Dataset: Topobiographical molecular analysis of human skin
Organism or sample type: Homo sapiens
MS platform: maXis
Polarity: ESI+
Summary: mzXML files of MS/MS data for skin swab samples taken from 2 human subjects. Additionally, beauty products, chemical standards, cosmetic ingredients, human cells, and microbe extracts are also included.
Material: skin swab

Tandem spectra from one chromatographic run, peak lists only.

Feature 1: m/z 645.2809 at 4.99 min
365.136;1000 303.120;121 366.135;118 149.054;110
301.139;97 468.454;89 259.205;83 245.152;73
441.165;73 461.277;73 264.142;70 257.160;67
288.101;67 303.160;67 467.314;67 551.776;67
238.167;65 621.065;65 474.238;62 114.100;59
157.100;59 304.127;59

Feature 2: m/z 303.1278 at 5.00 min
301.140;1000 287.209;193 269.192;145 163.149;138
231.209;97 194.985;93 179.103;90 254.146;90
201.116;86 300.845;86 301.197;86 107.084;83
127.110;83 171.068;83 111.119;79 123.083;79
181.081;79 245.137;79 201.170;76 261.106;76
268.139;76 105.032;72

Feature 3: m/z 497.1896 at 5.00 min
479.305;1000 233.076;880 184.105;620 397.209;520
407.342;500 127.036;480 405.714;480 445.326;480
378.217;460 139.084;440 181.053;440 195.099;440
200.122;440 219.132;440 226.957;440 301.155;440
378.121;440 399.149;440 175.028;420 179.140;420
289.142;420 381.962;420

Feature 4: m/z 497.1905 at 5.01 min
261.110;1000 262.111;384 198.150;313 342.189;313
209.122;303 481.318;303 293.176;293 175.109;283
109.064;273 149.061;262 374.210;262 495.299;262
127.034;252 165.164;252 278.208;252 239.177;242
269.133;242 314.051;242 494.331;242 125.058;232
221.091;232 241.141;232

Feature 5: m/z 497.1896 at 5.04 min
261.112;1000 303.119;709 477.273;691 225.121;473
237.161;473 249.197;473 257.062;473 295.188;473
305.213;473 360.661;473 127.119;455 235.001;455
307.193;455 314.160;455 179.113;418 94.119;400
150.067;400 211.066;400 300.290;400 337.230;400
113.020;382 209.118;382

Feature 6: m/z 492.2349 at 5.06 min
149.060;1000 193.084;545 117.090;437 341.104;366
105.034;358 211.109;183 489.329;134 265.103;131
245.165;108 469.849;108 334.101;101 107.049;93
193.047;93 135.059;90 194.088;90 233.088;90
259.125;86 287.103;86 311.049;86 377.255;86
403.207;86 147.075;82

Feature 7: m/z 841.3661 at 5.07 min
141.073;1000 184.078;581 482.231;565 246.136;516
601.265;468 119.083;419 408.177;419 424.253;419
237.128;403 353.212;403 752.276;403 143.083;387
222.121;387 420.041;387 429.170;387 760.352;387
95.045;371 130.078;371 133.070;371 155.081;371
213.140;371 311.081;371

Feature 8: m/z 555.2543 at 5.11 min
146.105;1000 145.098;907 143.107;860 495.215;860
173.133;838 117.070;791 519.335;744 119.085;698
207.138;674 211.061;674 131.085;628 444.194;605
107.096;582 553.262;582 213.169;558 335.163;558
346.129;558 382.257;558 386.022;558 510.967;558
516.244;558 540.411;558

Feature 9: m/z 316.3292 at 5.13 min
149.059;1000 105.033;404 300.290;278 282.277;177
279.233;158 150.064;112 177.092;101 131.085;79
280.233;77 252.147;69 296.236;69 136.949;65
300.252;65 106.032;62 185.122;62 189.166;57
273.124;57 111.041;55 115.073;55 121.103;55
165.085;55 215.060;55

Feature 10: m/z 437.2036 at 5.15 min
435.281;1000 435.253;544 367.654;446 403.285;381
293.220;304 108.099;293 300.106;293 128.153;283
119.086;272 120.089;272 233.076;272 236.091;272
158.990;239 226.119;239 307.130;239 396.318;239
403.112;239 427.182;239 76.013;228 128.987;228
165.126;228 167.037;228

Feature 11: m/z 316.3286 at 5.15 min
149.060;1000 105.033;390 150.063;266 300.282;248
282.275;197 106.037;174 199.069;124 109.097;119
123.120;119 314.171;115 217.165;110 236.182;110
241.174;110 279.232;110 145.104;105 224.079;105
256.269;105 155.103;101 205.146;96 228.121;96
106.082;92 217.015;92

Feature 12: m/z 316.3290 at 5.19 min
149.060;1000 105.034;759 279.233;173 150.060;149
261.220;144 296.221;139 173.063;130 259.129;125
278.215;120 106.084;115 178.053;115 110.109;111
113.096;111 242.123;111 181.082;106 215.060;106
244.260;106 251.236;106 306.159;106 109.098;101
121.007;101 295.233;101

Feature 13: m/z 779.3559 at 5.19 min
437.194;1000 438.195;270 365.132;97 586.169;72
439.190;68 710.174;68 95.047;63 329.180;63
304.120;61 236.103;59 322.208;59 337.110;56
365.202;56 411.232;56 457.838;56 517.370;54
536.365;54 572.108;54 776.486;54 322.987;52
418.234;52 143.068;50

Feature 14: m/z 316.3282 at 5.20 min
149.060;1000 105.034;417 150.062;114 106.088;112
279.221;98 313.083;76 300.297;74 167.112;71
233.221;71 303.098;71 99.045;68 106.035;63
200.083;63 219.080;63 149.098;60 167.130;60
261.220;60 265.139;60 95.088;57 148.836;57
201.122;57 283.194;57

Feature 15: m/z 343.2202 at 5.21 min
163.076;1000 105.034;567 325.205;208 164.078;205
155.113;126 209.117;115 174.129;79 171.099;76
307.259;76 165.081;73 175.075;70 201.173;70
116.997;67 260.109;67 187.093;62 198.125;62
259.132;62 291.232;62 299.054;62 123.039;59
163.109;59 207.087;59

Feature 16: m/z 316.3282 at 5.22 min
149.060;1000 105.031;95 279.233;85 106.087;83
177.091;78 150.066;67 229.107;55 287.137;55
155.112;53 278.225;51 161.995;48 261.130;46
228.112;44 106.039;42 111.119;42 134.107;42
152.114;42 241.196;42 306.674;42 312.267;42
137.135;41 269.189;41

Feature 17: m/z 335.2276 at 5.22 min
150.063;1000 149.058;978 182.093;532 195.094;511
253.158;511 319.235;489 222.157;468 278.135;468
283.138;468 82.036;447 109.099;447 163.136;447
142.078;425 182.133;425 135.117;404 175.041;404
295.199;404 298.240;404 333.207;383 275.205;298

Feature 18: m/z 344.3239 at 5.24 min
163.076;1000 105.033;517 308.295;431 164.081;120
278.286;116 309.300;106 165.093;96 342.329;92
151.083;89 320.067;86 180.110;82 260.209;82
326.311;82 327.232;82 107.080;79 151.115;79
259.151;79 278.066;79 311.071;79 311.246;79
329.029;79 195.136;75

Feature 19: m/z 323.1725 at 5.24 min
321.110;1000 321.203;391 176.080;166 177.089;97
107.049;91 230.123;85 285.281;83 161.059;81
269.110;81 259.174;79 296.707;59 172.090;55
237.146;53 248.975;53 118.043;51 169.102;51
294.134;51 110.038;49 148.085;49 159.113;49
185.092;49 245.190;49

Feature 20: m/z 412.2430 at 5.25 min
177.092;1000 105.034;202 201.112;163 119.085;160
178.095;145 377.201;136 395.204;129 273.167;88
106.038;72 101.057;61 179.100;58 274.177;52
147.116;42 176.792;42 117.073;41 135.083;41
111.048;37 379.251;35 183.143;33 299.168;33
379.197;33 91.052;31

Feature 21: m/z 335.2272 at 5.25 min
149.059;1000 333.202;908 150.063;722 279.233;704
286.128;574 237.060;519 105.036;463 141.094;463
251.085;463 293.187;463 123.083;426 296.143;426
106.041;408 275.083;408 323.166;408 95.059;389
225.137;389 212.847;371 314.052;371 319.239;371
323.076;371 148.911;352

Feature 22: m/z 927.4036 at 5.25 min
923.011;1000 924.018;293 305.191;174 677.973;174
790.986;174 417.193;163 294.015;152 924.413;141
627.274;138 687.289;138 365.208;134 319.936;130
565.958;130 131.084;127 143.069;123 789.983;120
434.953;112 507.247;112 207.116;109 278.149;101
325.795;101 91.052;94

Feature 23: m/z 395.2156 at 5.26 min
177.091;1000 105.033;255 178.096;233 273.169;208
377.195;174 201.114;158 123.045;134 129.059;124
378.197;121 149.093;118 195.116;93 214.073;90
247.161;87 335.144;87 242.064;84 285.721;84
155.046;81 242.145;81 101.062;78 119.092;75
155.113;75 231.049;71

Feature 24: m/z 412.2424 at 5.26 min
119.085;1000 177.091;633 135.080;273 273.172;273
105.034;210 178.094;210 120.091;147 104.060;138
91.053;113 147.068;107 351.164;107 377.195;97
206.133;91 111.081;85 115.054;85 304.183;85
111.045;81 103.051;78 201.113;78 219.221;78
395.321;78 93.069;75

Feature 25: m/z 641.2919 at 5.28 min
639.266;1000 581.260;719 145.098;690 603.359;591
157.098;563 199.156;563 143.085;493 365.133;493
117.069;479 150.105;451 223.109;451 514.281;436
442.168;422 170.102;409 337.106;409 320.196;380
325.073;380 119.086;366 123.043;366 142.081;366
128.845;352 197.127;352

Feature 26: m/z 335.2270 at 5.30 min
333.205;1000 150.063;925 130.071;363 149.137;363
333.168;350 149.060;337 282.206;337 291.113;337
317.206;337 199.125;325 106.033;313 251.100;313
292.193;313 119.088;300 121.066;300 303.188;300
124.084;288 195.970;288 332.678;288 331.215;275
209.103;262 218.971;262

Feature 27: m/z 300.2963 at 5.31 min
282.279;1000 283.283;155 252.267;119 265.267;71
264.267;62 275.261;46 109.101;43 284.289;43
135.122;42 142.069;40 147.084;40 242.138;40
137.096;39 246.028;39 253.269;39 95.084;37
194.023;37 149.132;36 111.115;34 123.081;34
130.087;34 164.080;34

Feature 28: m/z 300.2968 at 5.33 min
282.278;1000 252.268;225 283.282;217 217.197;95
253.271;83 281.212;70 123.045;60 281.178;60
294.069;60 252.138;58 108.998;52 147.080;52
263.148;52 298.185;52 137.138;50 194.986;48
107.092;46 123.078;46 223.118;46 129.057;44
185.026;44 105.036;42

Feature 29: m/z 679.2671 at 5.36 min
365.137;1000 337.105;631 366.138;188 149.058;115
339.116;115 363.174;106 338.107;73 367.212;71
355.199;60 439.175;60 468.570;60 224.123;58
441.057;58 267.092;56 471.273;56 189.092;52
266.069;52 332.167;52 335.163;52 524.545;52
541.142;52 97.066;50

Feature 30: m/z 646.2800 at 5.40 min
337.104;1000 149.060;903 315.121;350 105.034;159
316.125;106 150.065;99 332.147;65 106.038;23

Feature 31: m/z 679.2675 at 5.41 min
365.135;1000 337.104;571 366.136;202 338.103;73
510.464;36 193.099;35 504.256;33 218.115;32
336.796;32 412.156;32 366.186;31 367.214;31
565.371;31 191.151;30 207.047;30 363.173;30
508.238;30 521.289;30 551.169;30 564.403;30
129.068;29 151.083;29

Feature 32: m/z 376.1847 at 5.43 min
149.060;1000 105.033;161 150.064;117 374.318;48
103.054;41 205.138;41 293.176;37 337.105;36
155.108;34 315.191;34 357.229;34 304.134;33
163.045;31 166.986;31 232.108;31 357.101;31
373.234;31 197.009;30 304.234;30 338.104;30
183.105;28 187.150;28

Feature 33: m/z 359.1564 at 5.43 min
163.074;1000 105.033;408 149.058;236 164.080;55
303.119;51 319.231;43 107.036;41 197.149;40
217.077;40 249.219;40 259.096;40 259.167;40
277.088;40 318.666;40 209.150;38 285.190;38
221.112;36 265.229;36 356.292;36 162.933;35
182.979;35 207.136;35

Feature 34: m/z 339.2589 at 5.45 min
337.105;1000 212.091;27 337.197;23

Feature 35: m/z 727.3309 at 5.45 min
225.164;1000 131.084;789 129.069;618 157.095;592
646.308;526 105.068;500 367.182;500 193.116;382
128.065;368 159.113;368 107.092;355 169.105;355
337.132;355 123.081;329 291.147;329 137.096;316
147.116;316 155.086;316 286.194;316 459.208;316
93.071;303 111.081;303

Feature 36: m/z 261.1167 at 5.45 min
197.188;1000 243.133;645 178.109;500 225.190;468
109.106;436 129.066;403 251.144;387 241.199;371
167.104;355 111.081;339 133.100;339 149.139;339
171.100;339 175.075;339 259.180;339 130.080;323
143.097;323 184.137;323 259.096;323 190.110;307
243.204;307 241.270;258

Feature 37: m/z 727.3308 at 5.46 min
225.163;1000 365.142;726 117.068;645 169.101;549
646.314;549 143.104;532 346.201;516 424.126;484
307.148;468 96.085;435 250.134;435 427.219;435
465.249;435 131.085;403 202.167;403 515.368;403
689.330;403 168.090;387 251.128;387 254.169;387
386.894;387 501.314;387

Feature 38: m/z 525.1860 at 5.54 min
523.313;1000 149.056;766 489.344;766 161.101;660
493.325;638 95.051;617 160.128;596 192.054;575
383.250;575 508.386;575 520.368;575 171.099;553
203.140;553 225.184;553 327.656;553 465.279;553
200.029;532 302.212;532 365.148;532 493.240;532
130.973;511 229.041;511

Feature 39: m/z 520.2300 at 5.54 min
149.060;1000 293.100;403 337.133;344 105.033;308
163.076;249 193.085;206 339.132;166 294.110;142
131.084;130 338.128;119 480.974;107 247.121;103
282.185;103 293.180;103 467.245;99 429.215;95
105.071;91 149.022;91 184.077;91 221.116;91
335.182;91 341.098;91

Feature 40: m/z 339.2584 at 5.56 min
337.105;1000 317.206;41 105.034;38 149.059;38
293.221;36 302.271;36 251.135;35 163.078;33
213.108;33 279.158;33 319.235;33 337.289;33
202.090;32 262.136;32 291.161;32 297.197;32
320.248;32 131.080;31 277.170;31 283.075;31
301.173;31 323.087;31

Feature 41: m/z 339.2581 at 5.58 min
337.104;1000 337.227;93 336.195;39 163.076;36
198.010;36 292.176;35 321.242;35 141.964;33
221.964;33 271.071;32 298.123;32 299.209;32
336.968;32 337.001;32 337.271;32 105.034;30
123.041;30 172.008;30 110.069;29 125.099;29
137.096;29 167.099;29

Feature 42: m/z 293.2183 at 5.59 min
223.133;1000 151.112;864 275.201;721 177.129;338
163.074;318 161.092;286 152.116;260 99.081;247
224.131;247 291.195;247 127.117;240 257.187;227
153.057;175 237.146;175 149.093;169 169.109;169
111.079;162 191.149;162 258.195;162 155.100;156
166.103;156 278.188;156

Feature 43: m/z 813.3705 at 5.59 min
251.180;1000 197.129;605 513.271;591 359.190;535
732.353;521 440.280;479 809.396;465 258.134;423
111.083;408 337.209;408 801.405;408 418.962;394
120.094;380 168.087;380 207.122;380 344.123;380
372.229;380 105.069;366 171.121;366 121.112;352
143.082;352 165.070;352

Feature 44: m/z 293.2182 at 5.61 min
151.111;1000 275.200;417 177.128;333 276.202;199
131.086;157 133.101;157 193.131;153 291.188;148
190.061;144 152.114;139 178.124;134 257.209;130
277.174;130 119.088;125 163.113;125 191.145;125
250.234;125 91.054;120 131.002;120 149.127;116
223.139;116 275.165;116

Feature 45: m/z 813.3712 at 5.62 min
183.120;1000 168.095;972 811.391;914 269.113;886
99.953;829 386.053;772 161.101;743 225.139;743
809.414;743 181.100;714 213.035;714 414.849;714
416.219;714 432.246;714 492.251;714 169.094;686
337.077;686 353.193;686 423.262;686 437.200;686
471.244;686 706.295;686

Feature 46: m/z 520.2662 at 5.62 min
163.074;1000 117.091;246 105.035;218 265.103;151
221.116;147 140.997;105 164.078;105 266.108;98
118.093;95 499.001;91 517.306;88 121.073;81
151.071;81 179.108;81 207.068;81 239.137;81
413.930;81 507.487;81 518.311;81 107.086;77
143.109;77 213.038;77

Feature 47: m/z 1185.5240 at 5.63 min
503.277;1000 842.388;978 945.409;934 1006.429;889
1066.471;889 825.367;844 1180.524;844 886.408;800
1005.426;800 479.271;689 1065.446;623 221.127;600
194.126;578 243.148;578 885.371;578 1182.545;578
285.160;556 504.285;556 645.285;556 1181.519;556
131.089;534 133.070;534

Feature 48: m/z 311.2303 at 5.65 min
293.211;1000 275.196;113 233.109;110 225.829;100
193.113;89 197.110;86 107.049;82 133.996;82
143.109;82 165.123;82 238.127;82 108.057;79
215.002;79 125.097;76 175.112;76 209.026;76
241.134;76 285.059;76 137.100;72 139.110;72
161.098;72 293.251;72

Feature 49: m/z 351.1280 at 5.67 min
349.234;1000 106.043;861 207.070;778 343.710;778
211.098;722 105.067;694 188.131;694 120.994;667
151.103;667 259.221;667 119.081;639 185.194;639
189.133;639 335.218;639 247.155;611 147.118;583
165.090;583 211.894;583 225.104;583 279.166;583
331.062;583 349.193;583

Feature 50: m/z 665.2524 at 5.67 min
351.119;1000 337.105;374 352.124;246 338.107;204
365.130;177 175.112;125 293.139;93 123.081;90
137.100;90 242.157;90 448.092;90 532.793;90
149.095;83 177.096;83 203.141;83 406.179;83
604.678;83 139.988;80 210.062;80 661.437;80
133.095;76 252.103;76

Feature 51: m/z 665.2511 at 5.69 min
351.118;1000 337.104;628 352.124;371 338.108;200
353.136;139 254.093;107 311.196;104 189.155;93
663.402;93 443.691;89 631.250;89 481.297;86
627.369;86 133.084;82 148.082;82 149.057;82
179.150;82 203.067;82 269.107;82 353.199;82
242.114;79 427.269;79

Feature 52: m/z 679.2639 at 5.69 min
351.119;1000 365.134;909 366.140;402 337.103;370
352.123;191 338.115;162 367.093;105 266.319;97
335.216;77 302.195;74 159.116;71 416.085;71
577.545;71 146.095;68 273.170;68 316.120;68
343.218;68 117.033;66 268.142;66 313.199;66
609.357;66 170.102;63

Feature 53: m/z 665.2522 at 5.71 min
351.122;1000 337.104;794 352.122;232 338.107;150
125.099;108 353.125;95 663.425;73 487.437;62
384.208;60 561.261;58 105.069;55 219.074;55
139.026;53 335.145;53 436.317;51 546.753;51
647.307;51 157.085;49 342.274;49 367.178;49
143.083;46 150.061;46

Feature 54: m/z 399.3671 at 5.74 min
296.295;1000 297.299;205 298.300;31

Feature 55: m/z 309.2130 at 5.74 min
193.122;1000 123.043;156 194.124;133 291.196;103
292.198;66 293.209;64 121.101;53 263.192;53
265.214;51 125.052;48 248.213;48 286.151;48
271.146;46 291.140;46 76.077;44 165.128;44
135.116;43 229.205;43 254.965;43 127.117;41
273.190;41 133.061;39

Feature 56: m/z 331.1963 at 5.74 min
149.060;1000 105.034;200 150.065;172 239.231;89
181.120;60 151.012;56 201.040;56 217.001;56
289.156;53 106.037;51 109.100;51 115.048;51
153.018;51 165.049;51 277.218;51 315.119;51
80.971;49 91.058;49 133.065;49 273.193;49
313.266;49 151.149;47

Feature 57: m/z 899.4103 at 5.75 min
129.070;1000 117.070;957 91.054;936 818.395;916
337.208;872 197.122;851 660.297;809 193.104;745
195.116;745 495.263;745 718.891;638 779.325;617
411.902;596 723.777;596 119.083;575 235.140;575
849.340;575 740.228;554 171.119;532 179.086;532
562.322;532 589.345;532

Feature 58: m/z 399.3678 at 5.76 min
296.295;1000 297.297;476 163.073;104 298.147;78
155.105;76 296.108;70 397.284;70 198.996;67
263.100;67 268.146;67 363.211;67 249.066;64
374.672;64 204.080;62 117.072;59 149.095;59
221.079;59 337.205;59 119.090;56 183.030;56
222.166;56 237.223;56

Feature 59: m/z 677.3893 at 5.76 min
365.139;1000 337.106;746 338.108;300 367.138;141
366.144;117 515.330;117 111.081;99 240.165;95
334.160;95 544.282;95 105.030;92 315.120;92
226.110;88 355.102;88 366.203;88 415.250;88
164.090;85 215.098;85 333.199;85 621.313;85
651.279;85 657.419;85

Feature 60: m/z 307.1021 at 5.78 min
163.076;1000 291.194;902 164.079;221 153.091;190
165.091;164 292.199;131 107.088;129 105.033;115
171.103;107 273.183;97 263.196;93 245.193;91
175.115;78 193.123;78 179.105;72 261.187;62
247.208;55 250.121;53 109.025;52 275.170;52
148.126;48 103.042;45

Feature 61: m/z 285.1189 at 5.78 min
163.075;1000 105.033;650 164.078;210 251.202;53
269.221;38 193.074;30 99.083;29 249.147;29
163.179;28 97.968;27 127.115;27 149.136;27
189.163;26 240.878;26 244.241;26 103.056;25
105.068;25 145.099;24 153.128;24 201.091;24
216.023;24 265.253;24

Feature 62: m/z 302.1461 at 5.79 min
163.075;1000 105.034;254 164.079;133 106.038;27

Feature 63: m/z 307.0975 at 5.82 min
307.094;1000 163.074;780 105.033;248 164.080;138
291.198;135 277.171;113 305.126;110 179.105;85
99.083;79 151.110;79 240.101;79 277.148;79
129.068;76 183.057;76 147.121;72 229.191;72
289.185;72 128.960;69 129.086;69 150.058;69
215.031;69 261.223;69
